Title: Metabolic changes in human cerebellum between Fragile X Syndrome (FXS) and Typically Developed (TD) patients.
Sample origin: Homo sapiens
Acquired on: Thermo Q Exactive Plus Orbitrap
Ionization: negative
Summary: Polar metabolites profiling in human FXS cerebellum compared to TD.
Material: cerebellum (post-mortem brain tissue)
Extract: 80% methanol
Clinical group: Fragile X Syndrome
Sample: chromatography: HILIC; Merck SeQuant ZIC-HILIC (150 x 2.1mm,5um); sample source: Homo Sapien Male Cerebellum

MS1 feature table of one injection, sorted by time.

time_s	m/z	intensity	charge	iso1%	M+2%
627	401.015	2.6e4	-	-	-
627	424.991	2.5e4	1	14	-
627	456.981	1.7e4	-	-	-
627	423.043	3.6e4	-	-	-
627	275.089	3.5e4	1	28	-
627	380.985	2.8e4	-	-	-
628	347.047	3.5e4	-	-	-
628	171.897	1.9e4	-	-	-
628	140.964	1.8e4	-	-	-
628	74.989	1.7e4	-	-	-
630	84.008	1.7e5	-	-	-
630	294.831	5.6e4	-	-	-
631	196.909	1.8e4	-	-	-
632	97.039	2.5e4	-	-	-
632	107.049	2.3e4	-	-	-
632	130.925	2.1e4	-	-	-
632	167.071	2.0e4	-	-	-
634	120.065	1.0e5	-	-	-
634	136.050	5.5e4	-	-	-
634	91.029	4.6e4	-	-	-
634	127.039	2.1e4	-	-	-
634	111.055	2.0e4	-	-	-
635	116.932	3.5e4	-	-	-
635	202.890	2.6e4	-	-	-
637	101.060	1.4e5	-	-	-
637	157.086	1.4e5	-	-	-
637	114.018	3.1e4	-	-	-
637	156.066	1.9e4	-	-	-
638	87.044	1.2e5	-	-	-
638	163.061	4.1e4	-	-	-
638	92.024	3.9e4	-	-	-
638	116.923	3.1e4	-	-	-
638	174.917	2.2e4	-	-	-
638	125.060	1.8e4	-	-	-
638	183.102	1.8e4	-	-	-
638	132.899	1.8e4	-	-	-
640	136.918	4.1e4	-	-	-
640	116.931	2.5e4	-	-	-
641	100.984	1.5e5	-	-	-
641	281.005	3.2e4	-	-	-
641	214.908	2.6e4	-	-	-
641	130.925	2.4e4	-	-	-
641	215.906	1.8e4	-	-	-
641	93.016	1.8e4	-	-	-
644	99.044	2.4e4	-	-	-
644	214.859	2.4e4	-	-	-
644	207.139	1.7e4	-	-	-
646	78.958	1.2e5	-	-	-
646	107.035	5.9e4	-	-	-
646	143.034	2.1e4	-	-	-
647	115.039	1.5e5	-	-	-
647	118.926	1.4e5	-	-	-
647	141.055	1.8e4	-	-	-
647	213.143	1.8e4	-	-	-
649	167.070	2.2e4	-	-	-
649	216.928	2.1e4	-	-	-
650	110.999	2.4e4	-	-	-
650	183.138	2.2e4	-	-	-
650	110.024	2.2e4	-	-	-
650	182.931	2.1e4	-	-	-
650	136.996	1.9e4	-	-	-
651	91.021	1.9e5	-	-	-
651	101.034	2.8e4	-	-	-
651	186.114	2.0e4	-	-	-
653	107.035	1.8e5	-	-	-
653	92.928	1.8e5	-	-	-
653	146.965	1.6e5	-	-	-
653	132.056	1.1e5	-	-	-
653	148.051	5.9e4	-	-	-
653	131.034	5.7e4	-	-	-
653	134.035	4.7e4	-	-	-
653	120.056	4.1e4	-	-	-
653	150.066	3.9e4	-	-	-
653	137.035	3.4e4	-	-	-
653	118.040	3.3e4	-	-	-
653	116.931	3.0e4	-	-	-
653	187.061	3.0e4	-	-	-
653	166.974	2.5e4	-	-	-
653	197.154	1.8e4	-	-	-
653	200.173	1.8e4	-	-	-
654	201.113	2.2e4	-	-	-
656	96.959	1.7e5	-	-	-
656	88.987	2.5e4	-	-	-
656	280.881	1.9e4	-	-	-
657	116.923	2.9e4	-	-	-
657	107.049	2.4e4	-	-	-
659	91.021	2.0e5	-	-	-
659	118.926	1.4e5	-	-	-
659	162.959	4.4e4	-	-	-
659	180.957	2.1e4	-	-	-
659	214.908	2.1e4	-	-	-
659	147.027	1.8e4	-	-	-
660	97.028	3.2e4	-	-	-
660	164.954	2.2e4	-	-	-
660	100.003	2.0e4	-	-	-
662	112.050	1.8e4	-	-	-
662	114.950	1.8e4	-	-	-
662	261.073	3.1e4	-	-	-
663	161.913	1.8e5	-	-	-
663	143.915	1.3e5	-	-	-
663	158.934	5.8e4	-	-	-
663	138.970	2.9e4	-	-	-
663	339.796	2.3e4	-	-	-
663	144.915	2.1e4	-	-	-
663	218.852	1.8e4	-	-	-
665	196.885	8.0e4	-	-	-
665	294.831	6.6e4	1	30	-
665	98.955	4.2e4	-	-	-
665	214.859	4.1e4	-	-	-
665	340.796	3.5e4	-	-	-
665	134.915	3.1e4	-	-	-
665	172.885	2.8e4	-	-	-
665	238.901	2.8e4	-	-	-
665	214.870	2.5e4	-	-	-
665	250.847	2.1e4	-	-	-
665	260.818	2.0e4	-	-	-
666	91.021	1.9e5	-	-	-
666	118.941	1.3e5	-	-	-
666	170.889	7.2e4	-	-	-
666	216.909	5.4e4	-	-	-
666	224.906	3.7e4	-	-	-
666	210.882	3.7e4	-	-	-
666	194.927	3.3e4	-	-	-
666	199.850	3.2e4	-	-	-
666	162.913	2.2e4	-	-	-
666	337.797	2.1e4	-	-	-
666	200.173	2.1e4	-	-	-
668	145.050	1.2e5	-	-	-
668	163.061	5.8e4	-	-	-
668	120.056	4.9e4	-	-	-
668	150.066	3.6e4	-	-	-
668	236.878	3.0e4	-	-	-
668	124.051	2.5e4	-	-	-
668	247.057	2.1e4	-	-	-
668	127.039	1.8e4	-	-	-
668	334.798	1.8e4	1	10	-
668	308.048	1.7e4	-	-	-
669	191.107	1.9e4	-	-	-
669	197.154	1.8e4	-	-	-
671	116.932	3.1e4	-	-	-
672	91.930	9.7e4	-	-	-
672	148.051	3.2e4	-	-	-
672	186.114	2.0e4	-	-	-
672	136.961	1.8e4	-	-	-
673	174.915	1.8e4	-	-	-
675	115.039	1.5e5	-	-	-
675	146.965	1.4e5	-	-	-
675	129.055	1.3e5	-	-	-
675	156.066	1.9e4	-	-	-
676	137.023	2.5e4	-	-	-
676	132.899	2.1e4	-	-	-
676	170.081	2.0e4	-	-	-
676	137.940	1.9e4	-	-	-
678	100.984	1.7e5	-	-	-
678	138.019	1.8e4	-	-	-
679	85.998	1.7e4	-	-	-
681	224.916	2.2e4	-	-	-
682	116.932	3.7e4	-	-	-
682	174.915	2.2e4	-	-	-
682	152.071	2.1e4	-	-	-
682	126.055	2.0e4	-	-	-
682	90.026	1.9e4	-	-	-
682	168.910	1.9e4	-	-	-
684	106.040	2.0e5	-	-	-
684	107.035	9.8e4	-	-	-
684	132.056	5.9e4	-	-	-
684	155.070	2.5e4	-	-	-
684	92.024	2.1e4	-	-	-
685	115.039	1.4e5	-	-	-
685	116.931	3.1e4	-	-	-
685	172.894	2.5e4	-	-	-
685	210.892	2.3e4	-	-	-
687	100.984	1.7e5	-	-	-
687	140.965	3.2e4	-	-	-
687	188.939	3.0e4	-	-	-
687	116.922	2.7e4	-	-	-
687	182.864	2.6e4	-	-	-
688	199.097	2.3e4	-	-	-
688	72.008	2.3e4	-	-	-
690	99.007	2.3e4	-	-	-
691	257.176	5.3e4	-	-	-
691	169.086	3.0e4	-	-	-
691	183.138	2.1e4	-	-	-
692	118.926	1.4e5	-	-	-
692	146.045	5.1e4	-	-	-
692	74.992	3.7e4	-	-	-
694	84.008	2.0e5	-	-	-
694	148.051	1.5e5	-	-	-
694	101.060	1.2e5	-	-	-
694	136.051	1.1e5	-	-	-
694	163.062	1.1e5	-	-	-
694	91.029	9.9e4	-	-	-
694	157.051	9.5e4	-	-	-
694	90.008	8.7e4	-	-	-
694	122.035	8.5e4	-	-	-
694	134.035	8.1e4	-	-	-
694	92.024	8.0e4	-	-	-
694	120.056	7.9e4	-	-	-
694	150.066	7.1e4	-	-	-
694	121.051	6.2e4	-	-	-
